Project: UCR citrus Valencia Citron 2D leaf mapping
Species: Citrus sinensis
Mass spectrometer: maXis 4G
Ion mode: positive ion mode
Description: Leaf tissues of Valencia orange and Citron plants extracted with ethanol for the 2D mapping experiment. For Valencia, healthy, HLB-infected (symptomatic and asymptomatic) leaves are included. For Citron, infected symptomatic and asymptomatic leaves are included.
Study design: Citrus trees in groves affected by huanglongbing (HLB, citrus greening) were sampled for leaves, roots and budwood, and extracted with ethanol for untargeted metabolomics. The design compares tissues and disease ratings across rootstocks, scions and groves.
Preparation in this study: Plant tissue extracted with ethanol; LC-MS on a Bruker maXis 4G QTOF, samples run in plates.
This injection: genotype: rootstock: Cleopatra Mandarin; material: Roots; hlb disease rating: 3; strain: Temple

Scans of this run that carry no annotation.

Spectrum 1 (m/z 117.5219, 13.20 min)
- 74.9385 | 70
- 102.0580 | 74
- 104.9375 | 74
- 115.9492 | 100

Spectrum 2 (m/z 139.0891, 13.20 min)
- 80.9460 | 11
- 108.0818 | 16
- 112.0428 | 24
- 115.9644 | 20
- 116.9533 | 20
- 116.9715 | 62
- 118.0246 | 22
- 118.9564 | 17
- 121.0822 | 10
- 121.9564 | 12
- 124.1046 | 17
- 126.9632 | 14
- 127.9724 | 15
- 139.0890 | 100

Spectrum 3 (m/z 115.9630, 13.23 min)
- 92.9485 | 28
- 115.9633 | 100

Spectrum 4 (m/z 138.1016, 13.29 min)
- 84.0448 | 13
- 116.9724 | 4
- 121.0387 | 6
- 121.0639 | 6
- 138.1000 | 100

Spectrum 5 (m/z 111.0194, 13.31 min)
- 83.0592 | 6
- 88.0037 | 47
- 89.0020 | 12
- 97.0083 | 100
- 98.0072 | 23
- 100.0224 | 8
- 101.0075 | 8
- 106.0124 | 40
- 107.0106 | 17
- 107.0399 | 3
- 108.0095 | 6
- 109.0176 | 31
- 109.0768 | 8
- 111.0192 | 19

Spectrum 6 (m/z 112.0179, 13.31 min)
- 78.9989 | 4
- 79.9992 | 4
- 88.0058 | 17
- 89.0017 | 10
- 93.9978 | 4
- 97.0087 | 100
- 98.0068 | 7
- 99.0096 | 5
- 100.0096 | 8
- 101.0059 | 4
- 106.0154 | 35
- 107.0118 | 19
- 109.0172 | 19
- 112.0159 | 9

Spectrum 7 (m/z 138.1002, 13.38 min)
- 85.0761 | 12
- 110.0620 | 11
- 116.9709 | 10
- 126.9664 | 16
- 138.1012 | 100

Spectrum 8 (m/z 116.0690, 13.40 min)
- 74.9363 | 15
- 76.9342 | 6
- 97.9523 | 5
- 98.0254 | 5
- 99.0443 | 9
- 99.8789 | 3
- 116.0698 | 100

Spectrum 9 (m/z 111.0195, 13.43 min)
- 79.9954 | 5
- 87.9654 | 5
- 88.0034 | 46
- 89.0013 | 6
- 96.9842 | 6
- 97.0084 | 100
- 97.0702 | 7
- 98.0057 | 16
- 102.9547 | 6
- 106.0138 | 55
- 106.9793 | 3
- 108.1412 | 4
- 109.0167 | 5
- 111.0204 | 6

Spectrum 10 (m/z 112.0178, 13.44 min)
- 88.0038 | 31
- 88.9982 | 3
- 97.0096 | 100
- 98.0068 | 8
- 99.0009 | 5
- 105.9918 | 4
- 106.0140 | 42
- 107.0108 | 9
- 107.9073 | 4
- 108.0178 | 4
- 109.0178 | 14
- 110.0173 | 4

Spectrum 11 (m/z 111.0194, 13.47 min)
- 78.9968 | 11
- 84.0465 | 7
- 88.0023 | 34
- 93.0405 | 9
- 96.9851 | 7
- 97.0087 | 100
- 98.0074 | 18
- 100.0133 | 21
- 101.0115 | 9
- 104.9738 | 7
- 106.0142 | 45
- 107.0139 | 32
- 108.1018 | 9
- 109.0181 | 27

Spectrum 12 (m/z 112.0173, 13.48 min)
- 79.8701 | 8
- 79.9946 | 8
- 88.0041 | 21
- 89.0007 | 6
- 97.0089 | 100
- 98.0064 | 25
- 100.0095 | 5
- 106.0142 | 61
- 106.1381 | 3
- 107.0125 | 15
- 109.0183 | 27
- 110.0132 | 12
- 112.0199 | 8
